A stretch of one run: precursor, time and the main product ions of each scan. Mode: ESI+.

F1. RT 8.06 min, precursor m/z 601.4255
69.0705|0.20 81.0704|0.52 93.0703|0.50 95.0496|0.21 95.0859|0.40 105.0703|0.58 107.0859|0.54 109.1016|0.36 119.0858|1.00 121.1014|0.56 123.0806|0.25 131.0856|0.43 133.1013|0.78 135.1169|0.28 143.0856|0.31 145.1012|0.97 147.1169|0.37 157.1012|0.55 159.1169|0.53 169.1013|0.25 171.1170|0.43 173.1323|0.35 175.1483|0.21 183.1167|0.24 185.1323|0.29 197.1328|0.35 209.1322|0.24 211.1480|0.23

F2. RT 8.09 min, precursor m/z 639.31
283.2628|0.12 311.2941|0.11 408.2271|0.03 422.2430|0.04 423.2482|0.03 460.2161|0.07 473.2307|0.08 474.2363|0.23 475.2408|0.07 486.2376|0.13 487.2523|0.05 500.2157|0.05 501.2217|0.03 504.2481|0.08 505.2551|0.03 514.2322|0.04 515.2395|0.03 516.2465|0.06 532.2475|0.07 533.2385|0.03 550.2894|0.07 559.2707|0.09 560.2737|1.00 561.2767|0.46 562.2803|0.05 588.2682|0.20 589.2708|0.10 620.2938|0.05

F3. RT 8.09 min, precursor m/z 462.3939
69.0706|0.22 81.0704|0.54 83.0861|0.22 95.0860|1.00 97.1017|0.25 107.0860|0.33 109.1016|0.71 113.0963|0.28 119.0859|0.25 121.1014|0.43 123.1171|0.39 133.1014|0.49 135.1169|0.43 137.1324|0.22 147.1168|0.41 149.1326|0.41 161.1325|0.33 163.1480|0.32 175.1484|0.48 177.1640|0.23 187.1485|0.30 189.1639|0.55 201.1638|0.26 203.1793|0.29 207.1743|0.24 409.3480|0.23 427.3570|0.36 445.3682|0.20

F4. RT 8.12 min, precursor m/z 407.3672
69.0705|0.33 81.0703|0.63 83.0859|0.25 93.0702|0.31 95.0858|1.00 105.0702|0.18 107.0856|0.57 109.1014|0.81 119.0855|0.30 121.1013|0.62 123.1168|0.51 133.1010|0.33 135.1167|0.49 137.1324|0.29 147.1165|0.39 149.1323|0.31 159.1165|0.20 161.1322|0.33 163.1482|0.23 173.1325|0.21 175.1479|0.23 187.1478|0.19 189.1635|0.27 201.1636|0.17 203.1790|0.28 215.1789|0.22 217.1949|0.23 407.3675|0.28

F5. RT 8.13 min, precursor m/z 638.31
63.9546|0.07 283.2630|0.11 311.2940|0.11 422.2451|0.05 459.2138|0.07 460.2208|0.05 472.2256|0.04 473.2335|0.23 474.2372|0.13 485.2340|0.11 486.2457|0.07 487.2473|0.04 499.2137|0.05 500.2176|0.05 503.2451|0.08 504.2533|0.05 514.2338|0.04 515.2430|0.06 531.2448|0.07 532.2463|0.04 549.2868|0.07 550.2910|0.06 559.2713|1.00 560.2742|0.69 561.2784|0.10 587.2652|0.22 588.2686|0.15 619.2922|0.03

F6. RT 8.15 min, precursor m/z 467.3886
57.0705|0.19 67.0547|0.23 69.0704|0.23 71.0859|0.11 81.0702|0.81 83.0859|0.18 89.0600|0.18 93.0700|0.17 95.0858|1.00 105.0702|0.14 107.0856|0.27 109.1012|0.58 119.0854|0.13 121.1012|0.24 123.1168|0.43 131.0854|0.09 133.1010|0.26 135.1167|0.26 137.1322|0.83 145.1014|0.12 147.1162|0.16 149.1325|0.24 159.1166|0.14 175.1480|0.11 187.1480|0.10 189.1626|0.12 201.1637|0.09 229.1946|0.12

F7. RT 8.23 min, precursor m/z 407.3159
57.0706|0.08 69.0705|0.07 81.0703|0.14 83.0862|0.05 89.0601|0.06 93.0702|0.20 95.0858|0.19 105.0701|0.09 107.0858|0.47 109.1015|0.24 119.0856|0.09 121.0650|0.12 121.1013|0.11 123.1170|0.11 133.1011|0.54 135.1168|0.27 137.1323|0.06 147.1169|0.08 149.1326|0.08 159.1164|0.05 161.0960|0.44 161.1321|0.07 175.1483|0.05 179.1066|1.00 180.1099|0.07 189.1635|0.06 197.1171|0.08 203.1799|0.06

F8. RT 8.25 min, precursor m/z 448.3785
57.0705|0.10 67.0549|0.13 69.0705|0.14 71.0861|0.07 79.0548|0.19 81.0703|0.23 91.0544|0.08 93.0703|0.80 94.0737|0.04 95.0859|0.28 97.1016|0.04 105.0701|0.09 107.0858|0.61 109.1013|0.19 119.0857|0.11 121.1013|0.12 123.1170|0.09 131.0855|0.06 133.1010|0.12 135.1168|1.00 145.1010|0.06 147.1170|0.08 159.1169|0.09 161.0965|0.04 165.0911|0.07 173.1324|0.07 176.1439|0.09 179.1066|0.13

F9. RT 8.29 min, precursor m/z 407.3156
57.0705|0.04 63.9675|0.04 63.9713|0.04 69.0704|0.06 71.0860|0.04 81.0703|0.09 83.0858|0.04 89.0602|0.04 91.0546|0.04 93.0702|0.21 95.0858|0.14 105.0699|0.08 107.0857|0.48 109.1013|0.13 119.0856|0.07 121.0649|0.11 121.1014|0.07 123.1171|0.06 133.1011|0.57 135.1167|0.24 147.1161|0.04 149.1321|0.05 161.0959|0.47 161.1321|0.05 179.1065|1.00 180.1096|0.07 189.1630|0.04 197.1169|0.04

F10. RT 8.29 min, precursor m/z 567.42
69.0705|0.23 81.0703|0.44 93.0702|0.57 95.0495|0.68 95.0859|0.43 105.0702|0.60 107.0858|0.72 109.1014|0.36 119.0856|1.00 121.1013|0.62 123.1168|0.24 131.0857|0.31 133.1012|0.98 135.1168|0.35 143.0854|0.31 145.1012|0.93 147.1166|0.31 157.1011|0.61 159.1167|0.45 169.1009|0.30 171.1165|0.32 173.1323|0.37 175.1481|0.24 183.1169|0.33 185.1323|0.28 197.1325|0.32 209.1327|0.28 211.1480|0.25

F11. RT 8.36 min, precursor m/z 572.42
89.0602|0.01 287.1468|0.04 572.4219|1.00

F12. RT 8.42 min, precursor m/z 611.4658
67.0548|0.19 69.0704|0.14 79.0548|0.12 81.0703|0.28 83.0859|0.10 89.0601|0.12 93.0701|0.25 95.0858|0.30 105.0700|0.16 107.0857|0.19 109.1013|0.15 119.0857|0.17 121.1012|0.18 131.0855|0.12 133.1010|0.19 135.1168|0.14 145.1011|0.18 147.1165|0.18 157.1012|0.10 159.1167|0.16 161.1320|0.09 171.1162|0.09 173.1323|0.12 185.1320|0.08 197.1328|0.07 259.2052|0.08 311.2940|1.00 312.2973|0.29

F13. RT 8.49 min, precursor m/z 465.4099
57.0706|0.35 63.9143|0.42 69.0705|0.45 71.0861|0.24 81.0704|0.88 83.0861|0.29 89.0601|0.25 93.0704|0.37 95.0859|1.00 97.1015|0.23 105.0701|0.27 107.0858|0.62 109.1015|0.79 119.0858|0.39 121.1013|0.72 123.1170|0.46 133.1012|0.43 135.1169|0.52 139.0754|0.29 145.1010|0.25 147.1166|0.35 149.1325|0.35 159.1168|0.31 161.1325|0.46 163.1483|0.36 173.1328|0.37 175.1482|0.34 215.1793|0.22

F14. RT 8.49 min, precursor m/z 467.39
57.0706|0.24 67.0550|0.31 69.0706|0.28 81.0705|0.68 83.0861|0.19 89.0603|0.46 93.0705|0.32 95.0860|1.00 105.0705|0.29 107.0861|0.47 109.1016|0.88 119.0857|0.37 121.1014|0.65 123.1172|0.36 133.0864|0.15 133.1013|0.36 135.1169|0.44 137.1322|0.20 147.1170|0.29 149.1328|0.44 159.1174|0.24 161.1328|0.27 173.1328|0.21 175.1487|0.15 189.1635|0.19 191.1800|0.19 203.1805|0.20 229.1944|0.19

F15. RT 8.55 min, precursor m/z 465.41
55.0549|0.24 57.0705|0.43 69.0705|0.56 71.0862|0.27 81.0704|1.00 83.0861|0.29 89.0601|0.39 93.0704|0.42 95.0860|0.88 107.0859|0.52 109.1014|0.69 119.0857|0.39 121.1013|0.71 123.1167|0.35 133.1011|0.35 135.1169|0.41 137.1326|0.22 139.0754|0.31 145.1010|0.23 147.1167|0.41 149.1323|0.31 159.1165|0.32 161.1327|0.50 163.1481|0.29 173.1328|0.29 175.1483|0.24 201.1636|0.21 215.1794|0.23

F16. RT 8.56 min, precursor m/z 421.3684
55.0548|0.16 57.0706|0.35 69.0705|0.53 71.0861|0.27 81.0703|0.36 83.0860|0.39 85.1017|0.11 89.0601|0.21 95.0859|0.47 97.1014|0.27 107.0858|0.11 109.1014|0.24 111.1170|0.15 121.1013|0.12 123.0806|0.20 123.1170|0.13 139.0753|1.00 141.0547|0.19 151.0755|0.12 151.1116|0.13 153.0910|0.17 165.0911|0.11 179.1064|0.15 181.1219|0.17 193.1222|0.15 195.1380|0.26 207.1377|0.28 403.3563|0.27

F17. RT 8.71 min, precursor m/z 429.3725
55.0549|0.07 57.0705|0.31 69.0704|0.19 71.0860|0.25 81.0703|0.23 83.0860|0.14 85.1016|0.13 93.0704|0.07 95.0858|0.24 97.1014|0.13 107.0859|0.11 109.1014|0.14 111.1172|0.08 121.1014|0.08 123.1168|0.11 135.1171|0.10 145.1017|0.09 147.1171|0.07 149.0960|0.17 159.1167|0.13 163.1116|0.15 165.0908|1.00 175.1118|0.16 177.0906|0.17 191.1057|0.13 205.1225|0.16 311.2946|0.36 411.3630|0.09

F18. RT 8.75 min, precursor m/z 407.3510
55.0550|0.13 57.0706|0.37 67.0548|0.09 69.0705|0.33 71.0862|0.28 81.0705|0.30 83.0860|0.32 85.1016|0.15 89.0602|0.30 93.0703|0.10 95.0860|0.46 97.1016|0.17 99.0445|0.91 107.0858|0.15 109.0652|0.09 109.1015|0.27 111.1174|0.12 119.0857|0.10 121.1017|0.17 123.1173|0.11 125.0599|1.00 133.1012|0.15 135.1172|0.09 137.0599|0.12 141.0547|0.46 147.1170|0.08 193.1223|0.09 389.3437|0.08

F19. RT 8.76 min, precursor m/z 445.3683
55.0548|0.29 57.0705|0.79 69.0704|1.00 71.0861|0.59 81.0704|0.45 83.0859|0.77 85.1016|0.25 93.0701|0.26 95.0859|0.64 97.1014|0.56 107.0857|0.34 109.1012|0.31 111.1169|0.22 121.1011|0.22 125.0592|0.19 135.0805|0.24 135.1167|0.22 137.0596|0.83 139.0751|0.81 149.0957|0.23 149.1320|0.19 151.0751|0.36 163.0744|0.20 165.0908|0.79 175.1117|0.25 177.0910|0.21 179.0701|0.76 203.1067|0.27

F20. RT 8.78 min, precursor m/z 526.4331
57.0708|0.08 63.9478|0.18 69.0705|0.02 71.0863|0.06 73.0655|0.01 81.0707|0.02 85.1019|0.04 87.0447|0.02 89.0605|1.00 90.0637|0.02 94.1229|0.01 95.0861|0.01 107.0710|0.01 107.0860|0.01 109.1020|0.02 121.1021|0.01 133.0865|0.34 134.0904|0.01 142.0740|0.01 159.1163|0.01 177.1123|0.03 279.0558|0.01 345.0551|0.01

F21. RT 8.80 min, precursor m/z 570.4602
57.0707|0.06 69.0708|0.01 71.0863|0.08 81.0708|0.03 85.1021|0.02 87.0448|0.03 89.0604|1.00 90.0639|0.02 93.0708|0.02 95.0861|0.02 107.0861|0.02 109.1019|0.02 133.0864|0.36 134.0897|0.02 149.1331|0.02 159.1166|0.01 161.1333|0.01 172.1163|0.01 177.1125|0.02

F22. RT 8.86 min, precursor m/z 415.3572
57.0706|0.12 69.0705|0.08 71.0861|0.10 81.0704|0.07 83.0859|0.05 85.1016|0.05 89.0601|0.03 93.0705|0.05 95.0859|0.09 97.1015|0.04 107.0859|0.04 109.1013|0.07 119.0860|0.04 121.1011|0.06 123.0807|0.02 123.1167|0.02 133.1010|0.03 135.0805|0.07 149.0960|0.10 150.0676|0.10 151.0754|1.00 152.0798|0.04 163.0753|0.06 163.1114|0.02 163.1479|0.03 177.0909|0.21 191.1067|0.19 205.1221|0.07

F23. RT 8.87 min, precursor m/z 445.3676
55.0549|0.22 57.0706|0.62 64.0853|0.15 69.0705|0.72 71.0861|0.39 81.0704|0.35 83.0860|0.50 85.1016|0.24 93.0704|0.16 95.0859|0.30 97.1016|0.40 107.0859|0.18 109.1014|0.21 111.1171|0.21 121.1013|0.13 135.1168|0.12 137.0596|0.34 139.0753|0.66 149.0960|0.15 149.1325|0.12 151.0753|0.26 165.0546|0.33 165.0911|0.23 177.0909|1.00 179.0700|0.28 189.1277|0.13 203.1062|0.14 403.3576|0.15

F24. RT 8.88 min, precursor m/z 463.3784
55.0549|0.15 57.0705|0.35 69.0704|0.38 71.0860|0.27 81.0702|0.17 83.0859|0.31 85.1015|0.12 95.0857|0.15 97.1014|0.24 107.0858|0.10 109.1014|0.12 111.1169|0.13 125.0597|0.13 137.0594|0.29 139.0752|0.42 149.0959|0.12 151.0750|0.18 165.0543|0.23 165.0907|0.11 167.0700|0.16 177.0908|1.00 179.0700|0.29 181.0857|0.10 193.0857|0.13 399.3623|0.13 403.3575|0.19 417.3724|0.13 445.3671|0.33

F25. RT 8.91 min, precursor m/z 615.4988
55.0550|0.43 57.0705|0.31 67.0549|0.64 69.0705|0.69 79.0547|0.41 81.0704|0.96 83.0859|0.64 89.0601|0.90 91.0546|0.36 93.0702|0.80 95.0858|1.00 97.1013|0.42 105.0703|0.50 107.0858|0.66 109.1013|0.51 119.0856|0.59 121.1012|0.70 131.0854|0.35 133.0861|0.30 133.1011|0.79 135.1167|0.59 145.1011|0.43 147.1167|0.86 149.1322|0.37 159.1167|0.42 161.1322|0.44 173.1321|0.30 259.2056|0.62

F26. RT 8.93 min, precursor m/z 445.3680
55.0549|0.21 57.0706|0.52 64.0840|0.12 67.0547|0.13 69.0704|0.82 71.0860|0.40 81.0703|0.46 83.0860|0.57 85.1015|0.22 93.0702|0.22 95.0858|0.46 97.1015|0.46 107.0858|0.24 109.1013|0.32 111.0806|0.14 111.1170|0.27 121.1014|0.21 123.1171|0.14 135.1167|0.18 137.0597|0.11 139.0752|1.00 149.1325|0.20 151.0755|0.17 163.1479|0.19 165.0543|0.25 165.0908|0.30 177.0910|0.08 307.2994|0.08

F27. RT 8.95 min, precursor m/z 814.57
63.9422|0.04 69.0705|0.01 81.0704|0.02 93.0704|0.01 95.0859|0.02 107.0858|0.02 109.1014|0.01 119.0856|0.01 121.1015|0.01 133.1013|0.01 135.1171|0.01 151.0753|0.01 189.0909|0.10 435.2558|0.03 447.2174|0.03 448.2194|0.02 461.2344|0.08 462.2385|0.06 463.2423|0.01 506.2317|0.01 507.2775|0.09 508.2803|0.04 519.2377|0.01 534.2626|0.24 535.2701|1.00 536.2736|0.49 537.2757|0.05

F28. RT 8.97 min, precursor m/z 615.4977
55.0548|0.25 57.0705|0.28 67.0547|0.48 69.0704|0.63 71.0859|0.21 79.0545|0.38 81.0702|1.00 83.0858|0.52 89.0600|0.76 91.0544|0.23 93.0700|0.52 95.0857|0.78 97.1014|0.28 105.0700|0.38 107.0856|0.62 109.1012|0.52 119.0854|0.59 121.1011|0.58 133.0857|0.27 133.1011|0.56 135.1167|0.44 145.1014|0.27 147.1166|0.59 149.1323|0.29 159.1166|0.32 161.1314|0.36 259.2057|0.50 339.2897|0.22

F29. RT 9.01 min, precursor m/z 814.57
63.9435|0.04 69.0704|0.02 81.0704|0.02 83.0861|0.01 93.0703|0.01 95.0859|0.02 105.0704|0.01 107.0859|0.02 109.1014|0.02 133.1015|0.01 147.1168|0.01 151.0754|0.02 189.0911|0.06 434.2460|0.01 435.2523|0.02 447.2166|0.05 448.2185|0.02 461.2340|0.07 462.2363|0.05 489.2642|0.01 506.2313|0.01 507.2783|0.08 508.2802|0.04 517.2607|0.01 534.2628|0.23 535.2700|1.00 536.2735|0.49 537.2780|0.06

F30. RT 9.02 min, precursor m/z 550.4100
67.0547|0.17 69.0704|0.14 79.0547|0.20 81.0704|0.42 91.0545|0.26 93.0702|0.66 95.0859|0.41 105.0701|0.63 107.0858|0.65 109.1013|0.35 119.0857|1.00 121.1013|0.74 131.0855|0.55 133.1012|0.46 135.1167|0.20 143.0855|0.30 145.1012|0.75 147.1167|0.25 157.1011|0.47 159.1168|0.38 169.1011|0.20 171.1167|0.26 173.1325|0.34 183.1169|0.21 185.1321|0.16 195.1167|0.18 197.1324|0.22 209.1322|0.17

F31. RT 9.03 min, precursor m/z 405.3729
57.0706|0.23 63.9424|0.10 69.0705|0.15 71.0861|0.20 83.0860|0.15 85.1017|0.11 97.1015|0.12 107.0858|0.06 111.1172|0.07 123.0806|0.07 125.0598|0.08 125.0962|0.06 137.0961|0.11 139.0753|1.00 151.1118|0.16 153.0910|0.14 167.1066|0.24 181.1223|0.39 195.1379|0.33 209.1535|0.24 223.1691|0.17 237.1846|0.09 251.2003|0.09 265.2164|0.09 279.2321|0.08 293.2471|0.07 387.3622|0.06 405.3723|0.36

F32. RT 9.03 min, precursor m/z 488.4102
57.0706|0.14 60.0451|0.03 63.9924|0.07 69.0705|0.03 71.0861|0.13 81.0703|0.04 83.0860|0.04 85.1016|0.06 93.0702|0.01 95.0858|0.03 97.1014|0.02 109.1012|0.03 137.0961|0.02 149.0961|0.07 165.0909|1.00 166.0944|0.07 177.0910|0.12 179.1068|0.03 191.1061|0.05 203.1065|0.02 205.1222|0.05 268.2989|0.01 282.3155|0.02 470.3983|0.04

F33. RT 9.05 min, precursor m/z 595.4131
64.0957|0.52 69.0704|0.21 79.0546|0.20 81.0704|0.46 91.0544|0.17 93.0702|0.69 95.0858|0.46 105.0700|0.69 107.0858|0.65 109.1015|0.41 119.0856|1.00 121.1012|0.74 131.0855|0.58 133.1012|0.56 135.1169|0.23 143.0854|0.35 145.1011|0.75 147.1163|0.31 157.1008|0.57 159.1170|0.35 169.1012|0.24 171.1170|0.22 173.1323|0.43 183.1168|0.24 197.1322|0.17 199.1478|0.27 209.1323|0.24 311.2944|0.16

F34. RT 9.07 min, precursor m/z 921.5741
69.0705|0.05 311.2947|0.15 489.2319|0.06 493.2222|0.06 509.2184|0.10 518.2296|0.05 519.2401|0.17 533.2195|0.09 534.2253|0.06 537.2498|0.30 538.2567|0.06 547.2342|0.07 549.2493|0.27 550.2574|0.07 555.2626|0.13 565.2447|1.00 566.2475|0.20 575.2251|0.09 581.2366|0.05 582.2520|0.07 583.2551|0.36 584.2595|0.08 593.2397|0.57 594.2431|0.13 625.2663|0.42 626.2687|0.10 643.2771|0.16 644.2772|0.05

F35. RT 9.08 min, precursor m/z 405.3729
57.0706|0.44 69.0705|0.32 71.0861|0.38 83.0860|0.30 85.1017|0.21 97.1015|0.22 111.1174|0.11 121.1011|0.11 123.0806|0.12 125.0599|0.17 125.0961|0.12 127.0752|0.13 137.0958|0.11 139.0753|1.00 151.1117|0.34 153.0910|0.31 165.1274|0.11 167.1066|0.52 181.1222|0.77 195.1379|0.67 209.1536|0.54 223.1692|0.33 237.1851|0.18 251.2006|0.16 265.2159|0.16 279.2322|0.23 293.2466|0.11 405.3729|0.61

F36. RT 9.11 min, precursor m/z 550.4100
64.0686|0.26 67.0548|0.14 69.0704|0.11 79.0548|0.16 81.0704|0.36 93.0704|0.40 95.0862|0.24 105.0703|0.60 107.0860|0.43 109.1014|0.28 119.0858|0.57 121.1014|1.00 122.1049|0.16 131.0856|0.27 133.1014|0.37 135.1172|0.15 143.0859|0.16 145.1012|0.49 147.1170|0.15 157.1013|0.24 159.1171|0.26 169.1013|0.14 171.1164|0.15 173.1331|0.18 175.1482|0.11 183.1166|0.12 197.1320|0.14 311.2940|0.14

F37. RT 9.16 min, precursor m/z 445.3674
55.0549|0.28 57.0706|0.64 67.0548|0.14 69.0704|0.91 71.0861|0.45 81.0703|0.52 83.0859|0.68 85.1016|0.25 93.0703|0.24 95.0858|0.48 97.1016|0.46 107.0857|0.29 109.1014|0.27 111.0808|0.15 111.1170|0.26 121.1013|0.21 123.1169|0.19 135.1167|0.18 137.0597|0.16 139.0751|1.00 149.1323|0.18 151.0755|0.25 163.1482|0.16 165.0544|0.25 165.0910|0.48 175.1115|0.09 177.0908|0.11 203.1065|0.16

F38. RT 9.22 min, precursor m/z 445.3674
55.0549|0.27 57.0706|0.76 63.9936|0.14 67.0549|0.12 69.0705|0.96 71.0861|0.49 81.0704|0.53 83.0860|0.80 85.1017|0.29 93.0703|0.25 95.0859|0.52 97.1015|0.51 107.0858|0.31 109.1014|0.36 111.0810|0.12 111.1171|0.30 121.1014|0.19 123.1169|0.17 135.1167|0.17 137.0598|0.24 139.0753|1.00 149.1324|0.20 151.0754|0.35 163.1480|0.17 165.0546|0.24 165.0911|0.49 177.0911|0.12 203.1066|0.22

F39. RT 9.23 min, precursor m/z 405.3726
57.0706|0.25 67.0549|0.07 69.0705|0.04 71.0862|0.26 83.0860|0.05 85.1017|0.18 93.0703|0.53 95.0859|0.42 107.0856|0.04 111.0807|0.37 121.0651|0.04 127.0756|0.08 139.0753|1.00 140.0788|0.05 153.0910|0.45 157.0860|0.05 167.1066|0.32 181.1223|0.31 195.1380|0.24 209.1536|0.19 223.1692|0.12 237.1850|0.06 251.2006|0.07 265.2161|0.06 279.2309|0.07 293.2480|0.04 349.3109|0.04 405.3728|0.40

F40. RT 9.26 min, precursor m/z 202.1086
68.0499|0.03 79.0296|0.06 93.0449|0.05 95.0607|0.02 96.0448|0.01 107.0853|0.01 119.0605|0.03 120.0558|0.17 121.0635|0.05 133.1011|0.01 134.0711|0.05 145.1006|0.02 147.1164|0.01 159.1164|0.04 161.0820|1.00 162.0861|0.04 175.0980|0.03 179.0921|0.06 202.1095|0.14

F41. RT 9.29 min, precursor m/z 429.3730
57.0706|0.18 69.0705|0.05 71.0861|0.15 81.0704|0.05 83.0859|0.03 85.1016|0.08 95.0858|0.07 97.1016|0.03 109.1014|0.04 135.0805|0.02 137.0961|0.03 139.0753|0.02 149.0960|0.12 159.1166|0.02 163.1116|0.17 164.0832|0.08 165.0909|1.00 166.0942|0.07 173.1326|0.03 175.1118|0.06 177.0909|0.12 177.1267|0.02 187.1117|0.03 191.1065|0.15 201.1273|0.03 205.1222|0.14 219.1380|0.05 233.1541|0.03

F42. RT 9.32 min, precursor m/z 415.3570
55.0548|0.02 57.0705|0.15 69.0704|0.05 71.0861|0.11 81.0703|0.03 83.0859|0.03 85.1016|0.06 95.0858|0.04 97.1015|0.02 109.1015|0.02 123.0806|0.02 135.0804|0.06 149.0960|0.11 150.0674|0.15 151.0753|1.00 152.0784|0.05 159.0803|0.02 161.0960|0.03 163.0752|0.08 163.1110|0.02 165.0912|0.02 173.0961|0.03 175.1115|0.02 177.0909|0.18 178.0939|0.02 187.1115|0.03 191.1065|0.22 205.1221|0.06

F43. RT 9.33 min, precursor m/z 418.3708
57.0706|0.07 58.0740|0.03 69.0706|0.03 71.0861|0.06 72.0895|0.02 81.0706|0.02 83.0861|0.02 85.1017|0.03 95.0859|0.02 122.0729|0.06 135.0803|0.03 138.0678|0.02 149.0961|0.03 150.0677|0.72 150.0995|0.02 151.0753|1.00 152.0789|0.58 153.0798|0.10 163.0755|0.05 164.0798|0.05 177.0909|0.06 178.0945|0.06 179.0965|0.02 191.1067|0.31 192.1102|0.30 193.1126|0.05 206.1260|0.02 418.3723|0.08

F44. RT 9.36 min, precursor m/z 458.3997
55.0551|0.06 57.0707|0.15 69.0706|0.13 71.0862|0.09 83.0861|0.11 85.1018|0.04 97.1016|0.09 111.1170|0.06 135.0808|0.04 138.0918|0.04 150.0916|0.31 151.0755|0.43 163.0996|0.03 164.1071|0.12 165.0911|0.08 175.0755|0.07 177.0912|0.12 180.1020|0.63 181.1061|0.04 190.0864|0.03 191.0941|0.25 192.1021|0.98 193.1072|0.10 204.1025|0.04 218.1182|0.04 232.1338|0.05 442.3680|0.04 458.3995|1.00

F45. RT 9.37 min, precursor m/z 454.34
187.0367|1.00 188.0411|0.21 190.0860|0.02 308.8093|0.04 318.7929|0.04 336.8024|0.03 454.3351|0.08

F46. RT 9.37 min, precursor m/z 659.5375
61.9298|0.02 81.0704|0.04 89.0601|0.03 95.0859|0.03 152.0360|0.03 285.7128|0.03 384.7550|0.03 515.3971|0.03 579.5872|0.03 641.5201|0.05 659.5364|1.00

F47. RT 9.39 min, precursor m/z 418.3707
55.0547|0.01 57.0705|0.05 69.0705|0.03 71.0861|0.04 83.0859|0.03 85.1016|0.02 95.0858|0.01 97.1016|0.02 122.0729|0.03 123.0801|0.02 135.0804|0.02 138.0675|0.01 150.0674|0.45 151.0752|1.00 152.0786|0.54 153.0809|0.07 163.0752|0.02 164.0805|0.03 165.0912|0.02 177.0907|0.05 178.0941|0.05 179.0961|0.02 191.1064|0.23 192.1098|0.22 193.1117|0.04 205.1222|0.01 206.1254|0.02 418.3727|0.10

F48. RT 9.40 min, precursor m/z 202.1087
68.0502|0.01 79.0298|0.05 93.0452|0.05 95.0610|0.03 95.0858|0.01 96.0448|0.01 119.0608|0.03 120.0559|0.14 121.0640|0.05 134.0712|0.04 145.1013|0.04 159.1166|0.03 161.0822|1.00 162.0875|0.05 175.0981|0.03 179.0928|0.05 202.1096|0.13

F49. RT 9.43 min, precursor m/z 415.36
55.0549|0.02 57.0706|0.11 69.0705|0.04 71.0862|0.07 81.0704|0.02 83.0861|0.02 85.1017|0.04 95.0861|0.03 97.1016|0.02 109.1016|0.02 122.0730|0.02 123.0808|0.02 135.0805|0.04 149.0962|0.08 150.0676|0.24 151.0754|1.00 152.0810|0.04 161.0961|0.02 163.0754|0.07 163.1121|0.01 164.0831|0.01 165.0911|0.02 173.0956|0.02 175.1121|0.01 177.0911|0.20 187.1124|0.02 191.1067|0.27 205.1226|0.07

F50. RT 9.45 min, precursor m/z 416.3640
55.0548|0.01 57.0706|0.08 69.0704|0.03 71.0861|0.05 81.0703|0.02 83.0860|0.03 85.1015|0.03 95.0856|0.02 97.1013|0.01 122.0727|0.02 123.0809|0.02 135.0805|0.03 138.0673|0.01 149.0961|0.04 150.0675|0.42 151.0753|1.00 152.0786|0.10 161.0959|0.01 163.0753|0.05 164.0829|0.02 165.0907|0.01 177.0909|0.12 178.0946|0.02 187.1118|0.01 191.1065|0.31 192.1100|0.03 205.1222|0.04 416.3645|0.10

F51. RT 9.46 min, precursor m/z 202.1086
68.0499|0.03 79.0295|0.03 93.0449|0.07 95.0606|0.01 95.0859|0.01 119.0606|0.03 120.0556|0.15 121.0640|0.05 133.1010|0.01 134.0708|0.03 145.1009|0.03 147.1167|0.01 159.1167|0.02 161.0819|1.00 162.0860|0.06 175.0973|0.01 179.0923|0.06 202.1089|0.13

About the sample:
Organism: Euphorbiaceae
Acquired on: Q-Exactive Plus
Preparation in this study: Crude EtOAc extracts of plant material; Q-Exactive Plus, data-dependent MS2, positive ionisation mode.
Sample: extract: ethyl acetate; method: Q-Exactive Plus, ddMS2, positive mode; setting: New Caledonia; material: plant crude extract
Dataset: New Caledonian Euphorbiaceae part1
Repository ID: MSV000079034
